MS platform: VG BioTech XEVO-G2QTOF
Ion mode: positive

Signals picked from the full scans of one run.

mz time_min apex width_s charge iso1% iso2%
230.153 1.97 1.4e2 3 - - -
307.082 1.97 1.3e2 2 - - -
159.966 1.97 1.3e2 2 - - -
253.128 1.98 4.5e2 4 - - -
123.043 1.98 2.6e2 2 - - -
298.189 1.98 2.6e2 3 - - -
198.079 1.98 4.6e2 2 - - -
146.060 1.98 3.7e2 3 - - -
306.041 1.98 3.6e2 4 - - -
208.045 1.98 1.3e2 3 - - -
348.073 1.98 1.2e2 3 - - -
320.059 1.98 1.1e2 2 - - -
415.097 1.99 3.4e2 3 - - -
258.143 1.99 2.5e2 2 - - -
347.067 1.99 2.1e2 2 - - -
150.057 1.99 2.0e2 4 - - -
147.074 1.99 1.9e2 2 - - -
146.162 1.99 1.6e2 1 - - -
130.045 1.99 1.5e2 4 - - -
120.079 1.99 2.2e2 4 - - -
150.052 1.99 2.2e2 1 - - -
128.947 1.99 2.1e2 3 - - -
457.176 1.99 1.6e2 6 - - -
355.096 1.99 1.4e2 2 - - -
137.060 1.99 1.4e2 9 - - -
132.101 1.99 3.0e2 4 - - -
259.064 1.99 1.9e2 2 - - -
294.157 1.99 1.5e2 5 - - -
158.116 2.00 2.4e2 3 - - -
165.053 2.00 2.4e2 1 - - -
283.163 2.00 1.9e2 2 - - -
169.051 2.00 1.6e2 3 - - -
166.553 2.00 1.5e2 2 - - -
216.085 2.00 1.4e2 2 - - -
195.056 2.00 2.1e2 3 - - -
307.041 2.00 1.9e2 2 - - -
364.041 2.00 1.9e2 2 - - -
302.085 2.01 3.4e2 5 - - -
211.057 2.01 3.4e2 3 - - -
195.065 2.01 3.1e2 5 - - -
180.083 2.01 1.4e2 3 - - -
186.955 2.02 3.8e2 11 - - -
176.092 2.02 2.3e2 3 - - -
188.093 2.02 2.2e2 2 - - -
158.002 2.02 1.4e2 3 - - -
544.241 2.02 2.4e2 2 1 26 -
149.061 2.02 1.9e2 3 - - -
249.122 2.03 2.3e2 3 - - -
173.043 2.03 1.3e2 4 - - -
182.081 2.03 1.3e2 2 - - -
97.028 2.03 1.2e2 9 - - -
163.089 2.03 1.2e2 5 - - -
319.046 2.04 4.3e2 5 - - -
318.040 2.04 3.9e2 6 - - -
480.250 2.04 3.1e2 4 - - -
110.021 2.04 2.8e2 4 - - -
209.092 2.04 2.3e2 5 - - -
182.981 2.04 1.7e2 6 - - -
172.056 2.04 1.6e2 5 - - -
371.153 2.04 1.5e2 8 - - -
570.168 2.04 1.3e2 5 - - -
582.162 2.05 4.1e2 4 - - -
163.059 2.05 3.8e2 3 - - -
325.115 2.05 3.4e2 5 - - -
291.081 2.05 3.3e2 5 - - -
480.236 2.05 2.6e2 5 - - -
287.111 2.05 2.6e2 4 - - -
85.028 2.05 2.2e2 7 - - -
253.124 2.05 2.1e2 5 - - -
352.138 2.05 1.1e2 4 - - -
166.089 2.08 2.2e2 4 - - -
310.187 2.08 3.3e2 3 - - -
319.050 2.08 3.1e2 5 - - -
282.154 2.08 3.0e2 3 - - -
216.087 2.08 2.8e2 4 - - -
339.069 2.08 1.6e2 7 - - -
400.159 2.09 2.5e2 5 - - -
172.061 2.09 2.0e2 4 - - -
304.088 2.09 2.0e2 2 - - -
197.057 2.09 1.8e2 4 - - -
111.020 2.09 1.6e2 5 - - -
305.082 2.09 1.3e2 6 - - -
153.055 2.10 2.1e2 7 - - -
109.028 2.10 1.6e2 7 - - -
156.965 2.10 1.5e2 7 - - -
190.048 2.10 1.6e2 5 - - -
195.071 2.11 2.6e2 4 - - -
200.092 2.11 2.4e2 3 - - -
147.077 2.11 1.5e2 6 - - -
160.101 2.11 1.2e2 6 - - -
352.234 2.12 4.1e2 3 - - -
286.140 2.12 3.4e2 4 - - -
169.047 2.12 2.3e2 4 - - -
249.121 2.12 2.3e2 3 - - -
195.062 2.12 2.0e2 6 - - -
169.979 2.12 1.2e2 5 - - -
209.044 2.13 4.7e2 4 - - -
281.112 2.13 3.6e2 4 - - -
181.050 2.14 4.4e2 8 - - -
88.111 2.14 3.8e2 3 - - -
311.126 2.14 2.4e2 4 - - -
141.054 2.14 2.3e2 4 - - -
129.137 2.14 2.1e2 5 - - -
489.205 2.14 1.6e2 4 - - -
455.656 2.14 1.1e2 6 - - -
169.051 2.14 2.9e2 5 - - -
182.117 2.14 2.7e2 3 - - -
181.065 2.14 2.5e2 3 - - -
412.070 2.14 2.3e2 2 - - -
148.062 2.14 1.4e2 4 - - -
458.210 2.14 1.2e2 3 - - -
382.186 2.15 1.6e2 3 - - -
409.051 2.16 4.6e2 3 - - -
426.025 2.16 4.1e2 2 - - -
606.247 2.16 3.5e2 4 - - -
179.034 2.16 2.5e2 3 - - -
127.069 2.16 1.6e2 5 - - -
467.039 2.17 3.0e2 7 - - -
190.106 2.17 2.8e2 5 - - -
798.133 2.17 2.7e2 7 - - -
526.702 2.17 2.4e2 3 - - -
390.137 2.17 2.3e2 6 - - -
160.096 2.17 1.7e2 5 - - -
128.953 2.17 1.7e2 4 - - -
816.195 2.17 1.2e2 9 - - -
139.038 2.18 4.1e2 9 - - -
413.186 2.18 3.5e2 5 - - -
321.089 2.18 2.6e2 5 - - -
135.046 2.18 1.6e2 4 - - -
157.049 2.19 3.9e2 9 - - -
197.044 2.19 3.8e2 8 - - -
259.128 2.19 2.7e2 5 - - -
156.102 2.19 2.2e2 5 - - -
111.043 2.19 2.1e2 9 - - -
151.037 2.19 1.6e2 7 - - -
171.988 2.22 1.6e2 15 - - -
123.041 2.23 4.1e2 5 - - -
146.087 2.23 3.9e2 7 - - -
265.120 2.23 1.8e2 6 - - -
138.055 2.25 3.8e2 4 - - -
337.090 2.25 3.0e2 7 - - -
127.039 2.25 2.0e2 6 - - -
89.505 2.25 1.1e2 9 - - -
338.126 2.25 1.1e2 3 - - -
192.064 2.26 3.4e2 6 - - -
605.246 2.26 3.2e2 5 - - -
167.069 2.26 2.5e2 3 - - -
327.107 2.26 2.1e2 6 - - -
149.023 2.26 1.5e2 9 - - -
128.950 2.27 2.2e2 10 - - -
608.177 2.27 1.1e2 5 - - -
427.209 2.29 4.1e2 6 - - -
235.062 2.29 2.5e2 4 - - -
171.029 2.29 1.2e2 11 - - -
112.017 2.29 1.2e2 7 - - -
453.640 2.30 2.4e2 8 - - -
135.570 2.30 1.4e2 6 - - -
137.058 2.31 3.5e2 8 - - -
250.098 2.31 2.6e2 9 - - -
277.077 2.31 1.9e2 8 - - -
307.107 2.32 2.4e2 5 - - -
158.081 2.32 2.0e2 7 - - -
604.226 2.32 2.0e2 5 - - -
113.962 2.32 1.8e2 20 - - -
147.045 2.32 1.2e2 9 - - -
162.572 2.36 3.5e2 5 - - -
145.059 2.36 3.1e2 4 - - -
171.996 2.36 2.1e2 7 - - -
113.965 2.36 1.7e2 17 - - -
199.989 2.36 1.6e2 8 - - -
210.076 2.36 1.3e2 6 - - -
128.947 2.36 1.3e2 16 - - -
113.061 2.36 1.2e2 9 - - -
156.968 2.36 1.2e2 5 - - -
481.172 2.38 4.0e2 5 - - -
554.191 2.38 3.5e2 7 - - -
385.114 2.38 3.2e2 6 - - -
269.087 2.38 2.5e2 5 - - -
282.103 2.38 1.1e2 7 - - -
286.095 2.39 1.9e2 7 - - -
294.597 2.39 1.1e2 10 - - -
173.040 2.41 2.7e2 6 - - -
283.126 2.41 2.2e2 7 - - -
301.139 2.41 1.5e2 7 - - -
131.069 2.41 1.2e2 3 - - -
89.107 2.42 2.7e2 5 - - -
115.087 2.44 4.0e2 6 - - -
141.958 2.44 4.0e2 32 - - -
126.072 2.44 3.8e2 6 - - -
289.095 2.44 2.3e2 5 - - -
98.059 2.44 1.4e2 5 - - -
517.158 2.45 4.1e2 4 - - -
158.079 2.45 1.5e2 6 - - -
283.166 2.48 4.5e2 5 - - -
322.210 2.48 4.2e2 5 - - -
808.282 2.48 1.5e2 8 - - -
605.237 2.49 3.9e2 8 1 26 -
308.200 2.50 2.9e2 5 - - -
501.160 2.50 2.4e2 2 - - -
117.053 2.50 2.1e2 5 - - -
